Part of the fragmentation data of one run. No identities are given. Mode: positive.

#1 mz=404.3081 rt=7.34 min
196.1280 <10000> 197.1357 <8284> 336.2492 <7187> 386.3040 <4892> 107.0853 <4587> 89.0570 <4525> 145.0976 <3914> 196.1664 <3609> 95.0856 <3180> 225.1365 <2844> 268.1851 <2753> 150.1230 <2202> 272.9758 <2172> 358.3141 <2141> 174.0752 <2110> 387.3087 <2110> 387.2501 <2050> 245.0323 <1896>

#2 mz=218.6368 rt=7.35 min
217.1058 <10000> 167.0214 <9727> 151.1439 <3525> 131.0062 <3333> 135.1222 <3225> 207.1379 <3088> 198.1245 <2922> 113.0010 <2595> 217.0465 <2515> 107.0984 <2103> 95.0825 <1940> 216.1362 <1940> 135.8531 <929> 208.8723 <847>

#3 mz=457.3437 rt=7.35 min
457.3487 <10000> 455.3360 <1462> 313.2823 <267> 219.0847 <253> 317.1370 <232> 387.2994 <202> 455.2816 <190> 311.2533 <180> 243.1147 <178> 265.2127 <178> 170.9915 <164> 299.1534 <164> 339.0332 <145> 382.2699 <145> 410.2184 <145> 389.1911 <141> 309.2067 <138> 454.9706 <131>

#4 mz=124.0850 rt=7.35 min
124.0886 <10000> 124.0414 <1255> 123.8398 <919> 124.2174 <246>

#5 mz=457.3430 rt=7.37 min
455.3307 <10000> 457.3474 <9009> 283.2639 <757> 423.3296 <672> 174.0723 <637> 380.0897 <571> 239.2333 <500> 424.2195 <500> 335.1523 <485> 291.2320 <480> 275.1254 <460> 342.9999 <419>

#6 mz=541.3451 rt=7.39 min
349.1631 <10000> 331.1530 <6890> 289.1407 <5547> 233.0792 <2408> 473.2869 <1934> 350.1656 <1656> 332.1565 <1422> 474.2833 <1271> 290.1419 <729> 177.0173 <726>

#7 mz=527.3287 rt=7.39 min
335.1475 <10000> 275.1275 <6318> 233.0811 <2791> 317.1371 <2571> 276.1305 <2346> 459.2723 <2339> 525.3240 <2205> 336.1579 <1219> 460.2745 <1024> 318.1415 <891> 527.3317 <688> 525.8284 <673> 319.1386 <623> 335.1983 <539> 458.2569 <485> 237.0727 <466> 219.0663 <459> 525.3986 <443>

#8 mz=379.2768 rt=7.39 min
377.2206 <10000> 319.8180 <8900> 360.8895 <7254> 360.3743 <3077> 253.9125 <2748> 151.8112 <1979>

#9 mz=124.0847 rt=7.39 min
124.0865 <10000> 124.1633 <1461> 124.0343 <1115> 123.0908 <883>

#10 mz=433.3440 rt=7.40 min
415.3421 <10000> 416.3378 <6870> 341.3013 <4065> 342.3041 <3660> 417.3284 <2617> 123.1164 <2319> 417.3589 <2128> 156.0790 <1915> 211.0681 <1830> 269.0892 <1809> 127.0764 <1744> 95.0831 <1681> 149.0807 <1638> 225.1172 <1383> 399.3246 <1383> 418.0200 <1362> 420.8643 <1234> 308.1101 <1170>

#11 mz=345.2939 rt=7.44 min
327.2918 <10000> 253.2486 <3792> 290.8976 <3574> 133.0741 <3357> 285.1301 <3250> 329.2944 <3176> 297.1500 <2925> 343.2433 <2600> 325.2840 <2418> 235.2423 <1877> 261.1054 <1769> 191.8602 <650>

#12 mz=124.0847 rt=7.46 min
124.0874 <10000> 124.0417 <1871> 124.1451 <359>

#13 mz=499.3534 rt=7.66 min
499.3600 <10000> 81.0717 <1963> 158.9766 <1826> 497.3465 <1537> 331.2620 <1522> 229.9167 <1416> 300.8756 <1400> 87.0463 <1385> 243.0489 <1355> 304.8242 <1096> 324.1680 <1096> 450.0601 <883> 385.2785 <853> 471.3438 <853> 405.3617 <761> 467.5670 <502>

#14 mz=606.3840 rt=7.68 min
309.2763 <10000> 591.4448 <1865> 151.0844 <1083> 310.2775 <1039> 84.9376 <977> 439.7462 <968> 537.8412 <968> 537.3510 <950> 495.2844 <880> 377.1639 <870> 477.1798 <853> 213.0717 <826> 121.1011 <800> 253.2200 <790> 251.0738 <773> 540.8833 <728> 530.4332 <710> 311.2980 <701>

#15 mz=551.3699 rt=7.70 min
133.0841 <10000> 311.2863 <8081> 518.3438 <7627> 177.1076 <7002> 310.2793 <6831> 549.3383 <6294> 548.8401 <5210> 528.5156 <4792> 278.8414 <4751> 285.0172 <4541> 251.0764 <4458> 413.2836 <4458> 266.2572 <4250> 442.3637 <4167> 175.0960 <4126> 536.9921 <4084> 89.0571 <3916> 295.6804 <3916>

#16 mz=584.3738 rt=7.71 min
518.3405 <10000> 155.1005 <6703> 251.1247 <6703> 185.8928 <6305> 276.8363 <5737> 121.0854 <5627> 312.2867 <5453> 99.1124 <5115> 581.9034 <5115> 545.3422 <5057> 582.4001 <5057> 249.0734 <4943> 301.0910 <4943> 391.1222 <4885> 322.2407 <4547> 575.2859 <4490> 270.0733 <4432> 311.2940 <4260>

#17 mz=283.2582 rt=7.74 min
247.2430 <10000> 265.2749 <6279> 236.9319 <5161> 135.1169 <4697> 111.1257 <4512> 97.1029 <4280> 143.1008 <4233> 185.1565 <4187> 139.1510 <4094> 93.0686 <4045> 170.1946 <3953> 125.0953 <3582> 248.2110 <3442> 223.2422 <3350> 239.1407 <3303> 181.1680 <3162> 95.0814 <3022> 261.9124 <2837>

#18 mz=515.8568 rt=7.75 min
513.3818 <10000> 313.3059 <8223> 133.0851 <7837> 357.0724 <7119> 227.1242 <6611> 421.2348 <6187> 475.9343 <5591> 171.1003 <5210> 177.1129 <4915> 322.2368 <4915> 384.7385 <4832> 507.3488 <4705> 285.1566 <4619> 485.3303 <4280> 513.9768 <4280> 165.1655 <4238> 197.0125 <4238> 125.0977 <4153>

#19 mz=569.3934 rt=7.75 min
569.4016 <10000> 514.2872 <428> 324.2935 <388> 448.2102 <384> 567.0035 <371> 125.0455 <367> 384.7433 <367> 309.2856 <332> 411.9404 <324> 427.3621 <315> 288.1533 <311> 360.8476 <302> 453.3657 <302> 177.1090 <298> 367.0861 <289> 567.3358 <285> 311.2817 <272> 496.8528 <272>

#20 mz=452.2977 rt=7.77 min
452.3042 <10000> 89.0594 <772> 133.0857 <591> 449.2959 <464> 441.3197 <445> 437.2343 <440> 199.0885 <295> 139.1435 <276> 329.1940 <252> 134.0874 <237> 301.2091 <237> 441.8226 <237> 142.1649 <225> 233.0700 <215> 366.7693 <215> 300.2179 <211> 162.9064 <201> 261.1315 <186>

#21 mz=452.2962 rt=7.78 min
452.3030 <10000> 89.0608 <1098> 133.0838 <657> 416.7988 <379> 437.2350 <373> 188.0967 <370> 329.1812 <370> 177.1120 <355> 90.0662 <309> 112.1216 <309> 97.0989 <306> 349.8145 <291> 377.2534 <272> 441.8135 <269> 283.1938 <266> 226.2539 <263> 441.3029 <263> 419.2933 <260>

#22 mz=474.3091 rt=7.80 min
474.3160 <10000> 381.7148 <5811> 430.2792 <4016> 250.9576 <3889> 162.1309 <3633> 472.3603 <3547> 418.7726 <3162> 456.3779 <3120> 133.0869 <3076> 110.0953 <3035> 123.1162 <2991> 257.2499 <2905> 240.9186 <2522> 471.3497 <2522> 355.0684 <2264> 313.2717 <2222> 287.1426 <1794> 309.2800 <1752>

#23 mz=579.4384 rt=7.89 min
311.2927 <10000> 312.2954 <2502> 429.3570 <1221> 564.3727 <550> 575.1155 <530> 246.1366 <490> 125.0810 <485> 165.1712 <465> 518.4323 <445> 285.2791 <435> 473.3954 <415> 411.3617 <410> 577.3926 <410> 379.1662 <405>

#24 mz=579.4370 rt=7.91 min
311.2949 <10000> 312.2953 <2277> 579.4417 <1685> 473.3829 <1046> 577.8600 <743> 350.7154 <724> 577.4194 <710> 195.1195 <691> 409.9028 <645> 385.3340 <638> 133.0824 <618> 551.3065 <599> 127.0538 <592> 145.0894 <573> 533.8374 <566> 226.9487 <533> 561.3877 <520> 192.0770 <513>

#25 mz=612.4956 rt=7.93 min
612.5016 <10000> 595.4820 <3997> 133.0862 <1348> 89.0614 <1152> 97.1054 <930> 596.4671 <930> 610.9179 <930> 439.0161 <892> 496.7332 <771> 603.8616 <762> 341.1794 <753> 358.2554 <734> 221.1323 <669> 184.8843 <641> 413.2889 <641> 593.4600 <641> 515.2034 <632> 521.7053 <632>

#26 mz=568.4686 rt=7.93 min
568.4755 <10000> 551.4488 <5112> 552.4512 <3076> 177.1125 <1616> 97.1014 <1356> 337.2633 <1278> 553.4680 <1278> 133.0860 <1238> 357.9820 <1213> 385.7963 <1108> 221.1053 <1082> 239.1383 <1030> 524.4017 <965> 357.3349 <939> 344.8336 <926> 211.9244 <912> 162.9081 <873> 417.1716 <847>

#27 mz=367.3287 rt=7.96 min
367.3297 <10000> 161.1277 <3271> 365.1295 <2610> 365.2728 <2422> 187.1463 <2043> 185.0035 <1289> 272.2094 <1100> 273.7377 <692> 144.1680 <566>

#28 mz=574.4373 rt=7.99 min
574.4438 <10000> 258.1757 <1891> 402.3356 <1687> 259.1696 <1411> 572.4176 <1078> 571.4149 <873> 240.1549 <695> 184.1317 <630> 403.3471 <614> 173.0805 <598> 170.1139 <539> 204.1382 <533> 227.2068 <533> 537.4785 <490> 179.1090 <485> 218.8520 <463> 512.4363 <410> 551.9809 <404>

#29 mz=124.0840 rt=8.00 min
124.0866 <10000> 123.0853 <861> 124.0356 <649> 123.0427 <634> 124.0559 <532>

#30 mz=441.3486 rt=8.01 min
441.3532 <10000> 359.1523 <1290> 302.2115 <1266> 256.9530 <1230> 324.8741 <1171> 373.8760 <932> 372.7820 <908> 302.0584 <801> 342.2419 <789> 303.8150 <741> 371.7272 <729> 438.8140 <717> 236.1368 <693> 282.8157 <657> 424.7301 <251> 210.1030 <215> 421.6573 <155>

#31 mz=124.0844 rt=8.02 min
124.0862 <10000> 98.0736 <408>

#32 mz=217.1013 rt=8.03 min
217.1029 <10000> 151.9430 <1488> 80.9507 <1288> 172.0751 <930> 199.9948 <844>

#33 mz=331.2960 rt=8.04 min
331.2986 <10000> 313.2902 <3083> 240.2871 <1263> 197.1669 <1180> 316.1185 <1069> 229.0399 <1014> 314.3590 <958> 295.2747 <944> 95.0156 <917> 302.8302 <903> 79.0216 <736> 131.0908 <709> 256.8117 <681> 312.8087 <597> 308.8904 <500> 313.7147 <236>

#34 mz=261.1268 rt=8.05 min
261.1264 <10000> 259.1137 <1130> 178.0925 <878> 219.8870 <625> 231.8759 <553>

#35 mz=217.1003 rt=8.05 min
217.1017 <10000> 153.9403 <1289> 172.0398 <1180> 158.0646 <562> 179.9915 <247>

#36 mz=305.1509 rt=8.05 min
305.1543 <10000> 152.1063 <1191> 281.8958 <1072> 158.9637 <944> 200.0919 <824> 258.8820 <715> 231.8905 <616> 263.8891 <526> 286.8105 <526> 283.8936 <288> 144.0473 <179>

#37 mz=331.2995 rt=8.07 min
331.3041 <10000> 162.9193 <2654> 260.8839 <2294> 153.0947 <2139> 211.0864 <2113> 284.8157 <1855> 77.0357 <1753> 287.2451 <1753> 117.0689 <1727> 283.2589 <1675> 313.2912 <1495> 307.3156 <1237>

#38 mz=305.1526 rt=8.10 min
305.1555 <10000> 193.0905 <1284> 281.9146 <865> 303.1402 <786> 247.0509 <746> 90.9762 <617>

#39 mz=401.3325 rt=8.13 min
83.0866 <10000> 277.2138 <9639> 95.0853 <8918> 338.8637 <8918> 305.1816 <8652> 157.1015 <8292> 383.3292 <7660> 176.0993 <7300> 81.0683 <7209> 193.1933 <7029> 384.3262 <6127> 213.1567 <5767> 257.1972 <5767> 399.3155 <5767> 147.1117 <5496> 355.3324 <5496> 135.1129 <5406> 261.0733 <5045>

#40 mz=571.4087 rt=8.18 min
571.4168 <10000> 569.4016 <352> 332.0579 <203> 233.1316 <201> 527.1042 <191> 252.8660 <185> 515.3521 <185> 213.1302 <181> 569.0638 <175> 171.1129 <171> 444.8525 <163> 513.7769 <161> 261.1343 <153> 82.9425 <143> 457.4175 <143> 455.9654 <141> 140.9549 <125> 311.2896 <123>

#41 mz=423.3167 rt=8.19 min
423.3212 <10000> 395.2225 <1027> 153.0752 <738> 377.2127 <574> 400.2310 <540> 396.2414 <526> 189.0061 <458> 397.2248 <429> 143.0152 <410> 242.9107 <342> 153.0540 <275> 383.2331 <265> 340.3130 <256> 301.2896 <251> 237.1123 <236> 308.8982 <227> 401.2259 <227> 170.9972 <159>

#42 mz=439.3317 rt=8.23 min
439.3375 <10000> 437.2358 <1569> 372.7551 <681> 158.9601 <675> 175.1545 <540> 119.0116 <533> 180.9136 <399> 284.8461 <309> 281.1497 <206> 195.0853 <84>

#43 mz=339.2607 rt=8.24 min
339.2640 <10000> 256.2582 <1484> 269.1941 <1003> 296.9587 <993> 337.1036 <752> 247.0915 <211>

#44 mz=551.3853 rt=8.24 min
551.3914 <10000> 133.0887 <2388> 543.8787 <1799> 134.1077 <1128> 415.2626 <986> 342.3027 <975> 341.3329 <966> 117.9760 <935> 89.0593 <905> 549.3958 <844> 212.0922 <833> 183.2141 <823> 253.8381 <813> 530.4810 <793> 299.9267 <782> 543.3542 <782> 177.1133 <752> 268.1185 <752>

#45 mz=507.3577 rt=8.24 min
374.2068 <10000> 225.0396 <9214> 221.1605 <5669> 191.8994 <4802> 491.3800 <4487> 243.2093 <4409> 208.0678 <4016> 276.8164 <4016> 483.7231 <3857> 229.1226 <3542> 505.3281 <3464> 381.2111 <2047> 463.2595 <1890> 87.8887 <1495>

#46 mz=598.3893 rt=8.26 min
598.3964 <10000> 596.4215 <942> 596.2917 <817> 587.4061 <778> 297.3112 <668> 595.9441 <629> 188.1086 <572> 594.8618 <558> 320.6772 <538> 372.9307 <538> 174.0288 <509> 85.1001 <485> 429.0984 <471> 221.1362 <466> 272.9709 <461> 184.1068 <437> 111.1137 <394> 596.8035 <380>

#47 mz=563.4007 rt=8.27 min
282.2759 <10000> 419.2191 <9547> 364.2854 <9174> 198.1168 <9023> 561.2925 <8046> 285.1798 <7971> 89.0533 <7744> 310.1123 <7669> 395.2437 <7366> 487.3250 <7070> 561.7732 <7070> 177.1204 <6616> 276.1481 <6163> 309.2106 <5942> 424.7172 <5942> 87.0422 <5866> 121.1008 <5866> 89.0711 <5715>

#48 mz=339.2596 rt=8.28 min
184.8915 <10000> 322.8633 <9837> 217.1590 <9510> 337.0963 <5804> 337.3778 <3869>

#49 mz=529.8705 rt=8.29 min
133.0848 <10000> 177.1128 <8359> 221.1404 <8081> 339.2841 <8081> 521.3694 <7617> 522.3625 <6377> 529.8729 <5356> 525.2856 <5142> 283.1665 <5049> 421.2422 <4707> 144.0741 <4675> 155.1793 <4211> 395.2276 <4119> 335.1430 <3838> 323.2533 <3745> 489.2310 <3252> 134.0905 <3188> 253.2912 <3096>

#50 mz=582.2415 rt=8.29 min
582.2487 <10000> 429.0930 <1660> 458.3311 <1296> 531.3633 <1237> 251.0983 <1224> 579.7700 <1200> 361.0208 <1152> 431.0917 <1030> 432.1063 <982> 486.7356 <933> 280.8604 <873> 477.9203 <861> 177.1119 <812> 353.3885 <812> 341.0109 <800> 412.6813 <800> 265.1831 <776> 452.7571 <764>

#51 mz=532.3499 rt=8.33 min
530.7595 <10000> 530.2411 <5378> 133.0852 <3596> 210.1175 <3083> 234.0888 <3083> 325.0025 <3083> 427.2817 <2774> 431.3035 <2706> 437.2417 <2603> 385.7932 <2500> 529.3956 <2500> 456.7495 <2329> 470.7993 <2226> 402.7705 <2193> 525.2713 <2193> 197.0281 <2158> 213.9994 <2090> 444.1900 <2090>

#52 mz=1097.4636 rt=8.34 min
360.0251 <10000> 1095.9559 <9560> 953.6591 <9020> 260.0414 <7822> 933.5980 <7822> 954.6833 <7822> 767.4763 <7495> 953.5919 <7495> 541.3912 <7386> 958.8093 <7277> 313.2084 <7064> 935.2871 <7064> 317.1370 <6738> 976.3865 <6629> 947.6475 <6520> 1093.5548 <6520> 918.5993 <6411> 1093.3223 <6411>

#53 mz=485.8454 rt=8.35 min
336.7583 <10000> 89.0612 <7900> 408.0209 <7344> 351.2011 <7061> 485.8505 <6855> 433.3201 <6436> 483.7411 <6362> 477.8437 <6152> 133.0819 <6084> 177.1109 <5664> 233.1065 <5103> 352.7142 <5103> 357.1424 <5103> 482.2457 <4546> 288.0682 <4407> 222.9064 <4336> 341.3495 <4197> 375.0886 <4055>

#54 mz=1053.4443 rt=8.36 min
1053.4594 <10000> 360.0296 <1514> 1051.5226 <865> 431.0821 <793> 940.0392 <685> 1049.7006 <660> 995.8032 <607> 771.3987 <571> 854.8607 <558> 965.1090 <540> 183.9784 <517> 1049.4883 <517> 565.1372 <504> 309.2779 <493> 383.2604 <486> 147.0977 <480> 284.8121 <480> 656.4939 <457>

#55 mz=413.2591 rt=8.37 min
301.1429 <10000> 111.1174 <9892> 171.0024 <8924> 197.1823 <8605> 370.7771 <6988> 338.8687 <5700> 141.0236 <4840> 255.7431 <1936>

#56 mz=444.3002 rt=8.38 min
444.3047 <10000> 82.9532 <1396> 184.9111 <1305> 278.9151 <1229> 442.1512 <1168> 360.3219 <1093> 427.3534 <941> 184.8832 <911> 240.8559 <834> 332.2897 <774> 435.9407 <592> 140.9587 <273>

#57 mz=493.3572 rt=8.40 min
209.9186 <10000> 490.8047 <8560> 491.3630 <7459> 429.0869 <7287> 257.0310 <6354> 490.3132 <6101> 323.1537 <5000> 322.2453 <4914> 449.7144 <4579> 404.7053 <4153> 200.8553 <1271>

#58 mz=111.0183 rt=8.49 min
99.9476 <10000> 85.0282 <8642>

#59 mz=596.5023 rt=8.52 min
596.5082 <10000> 579.4825 <3621> 594.4082 <2971> 580.4843 <2922> 593.3981 <2467> 133.0938 <2191> 310.3007 <1818> 243.1289 <1802> 103.0786 <1770> 227.0390 <1672> 117.0874 <1608> 341.3596 <1591> 184.8843 <1315> 242.8532 <1299> 238.1398 <1234> 327.1898 <1234> 219.1765 <1185> 255.2653 <1169>

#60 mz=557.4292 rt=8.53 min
557.4360 <10000> 343.7633 <365> 520.7407 <308> 342.7664 <305> 392.1407 <267> 183.1702 <252> 422.8840 <234> 332.9173 <216> 337.7892 <210> 441.8201 <210> 267.1035 <196> 499.3076 <196> 285.1769 <190> 334.8949 <190> 390.9218 <184> 480.3677 <175> 255.0162 <169> 324.8077 <169>

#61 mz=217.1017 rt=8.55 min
217.1027 <10000> 163.1431 <1175>

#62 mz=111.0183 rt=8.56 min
109.0194 <10000>

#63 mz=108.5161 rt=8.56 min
98.9597 <10000>

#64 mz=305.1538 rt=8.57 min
305.1530 <10000> 303.1487 <901> 235.8921 <745> 117.9580 <736> 216.1235 <635> 303.1771 <616> 137.0475 <515> 254.9040 <414> 263.8880 <221>

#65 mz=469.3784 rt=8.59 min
270.2367 <10000> 284.8086 <4590> 243.2123 <3804> 282.8169 <3705> 214.9980 <3314> 466.3378 <3181> 285.8086 <2788> 404.7580 <2329> 158.9555 <2230> 467.4464 <2164> 299.3149 <2099> 368.1566 <2033> 94.0710 <2001> 425.7338 <1968> 424.7373 <1902> 286.8034 <1739> 425.3397 <1672> 337.8427 <1640>

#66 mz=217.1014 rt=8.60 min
217.1036 <10000> 185.0100 <499>

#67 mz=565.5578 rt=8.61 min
282.2793 <10000> 310.3137 <9022> 311.3133 <5579> 299.3003 <4963> 269.1750 <2774> 283.2789 <2614> 309.3295 <2584> 281.3011 <1883> 327.3304 <1591> 337.0946 <1591> 158.9617 <1548> 399.1195 <1518> 339.1041 <1416> 383.3865 <1227> 312.3188 <1212> 89.0582 <1008> 450.9704 <963> 342.7629 <935>

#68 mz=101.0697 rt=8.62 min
101.0708 <10000> 93.7823 <300>

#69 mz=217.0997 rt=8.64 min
217.1023 <10000> 158.9633 <685> 136.3237 <336>

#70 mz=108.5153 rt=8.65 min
99.5162 <10000> 91.5014 <5948>

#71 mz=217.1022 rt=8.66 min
217.1049 <10000> 90.9746 <989>

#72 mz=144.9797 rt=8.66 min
144.9812 <10000> 121.9636 <6958>

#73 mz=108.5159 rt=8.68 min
100.5087 <10000>

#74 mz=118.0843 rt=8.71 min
118.0841 <10000>

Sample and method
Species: Homo sapiens
Instrument: maXis
Preparation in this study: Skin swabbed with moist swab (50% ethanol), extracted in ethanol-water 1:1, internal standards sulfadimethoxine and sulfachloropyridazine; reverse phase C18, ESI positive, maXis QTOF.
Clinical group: healthy
Method: C18 reverse phase, ESI positive, maXis
Material: facial skin swab
Extract: ethanol-water 1:1
Data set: Shiseido skin samples
